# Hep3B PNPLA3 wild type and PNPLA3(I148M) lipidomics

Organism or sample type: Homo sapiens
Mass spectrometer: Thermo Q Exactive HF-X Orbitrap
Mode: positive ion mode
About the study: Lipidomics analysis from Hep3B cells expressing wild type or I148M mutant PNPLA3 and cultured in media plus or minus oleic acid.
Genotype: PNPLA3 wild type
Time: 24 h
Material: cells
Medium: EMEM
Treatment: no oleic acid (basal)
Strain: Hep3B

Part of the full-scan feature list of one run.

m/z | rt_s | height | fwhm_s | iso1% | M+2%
571.461 | 394 | 8.4e5 | 262 | - | -
703.628 | 395 | 5.1e6 | 78 | 31 | -
526.431 | 395 | 2.7e6 | 260 | - | -
725.687 | 395 | 1.9e6 | 38 | 39 | -
747.566 | 395 | 5.4e5 | 87 | 22 | -
483.408 | 395 | 5.4e5 | 131 | - | -
663.640 | 395 | 5.2e5 | 76 | 46 | -
679.635 | 396 | 4.8e5 | 67 | 46 | -
312.326 | 397 | 2.2e6 | 8 | 21 | -
614.484 | 398 | 2.2e6 | 437 | 38 | -
683.657 | 398 | 1.1e6 | 76 | - | -
527.435 | 398 | 7.6e5 | 109 | - | -
570.457 | 400 | 2.5e6 | 263 | - | -
739.573 | 403 | 1.1e6 | 62 | - | -
494.360 | 405 | 1.7e6 | 8 | 27 | -
538.423 | 415 | 1.3e6 | 16 | 34 | -
858.528 | 420 | 5.3e5 | 6 | 54 | 19
457.271 | 424 | 1.7e6 | 25 | 30 | -
464.373 | 424 | 1.6e6 | 36 | 32 | -
463.353 | 424 | 1.4e6 | 33 | 31 | 7
441.297 | 425 | 5.8e6 | 36 | 29 | 5
859.605 | 425 | 1.2e6 | 20 | 60 | 18
492.368 | 425 | 5.5e5 | 35 | 32 | -
419.315 | 425 | 5.2e6 | 35 | 28 | 4
482.324 | 425 | 1.1e6 | 38 | 33 | -
478.389 | 425 | 5.6e5 | 34 | - | -
683.608 | 427 | 2.1e6 | 79 | 47 | -
729.650 | 427 | 1.2e6 | 34 | 54 | 19
834.528 | 427 | 5.3e5 | 6 | 46 | -
665.598 | 428 | 2.5e6 | 76 | 46 | -
747.678 | 428 | 1.3e6 | 75 | - | -
312.326 | 428 | 1.1e6 | 7 | 17 | -
352.246 | 428 | 5.3e5 | 8 | 25 | -
718.646 | 429 | 1.5e6 | 77 | - | -
760.692 | 429 | 7.3e5 | 76 | - | -
338.341 | 436 | 4.2e6 | 8 | 25 | 3
360.323 | 436 | 1.9e6 | 7 | 20 | -
470.420 | 436 | 1.1e6 | 9 | 30 | -
492.402 | 436 | 9.9e5 | 10 | 34 | -
675.676 | 436 | 5.9e5 | 4 | 46 | -
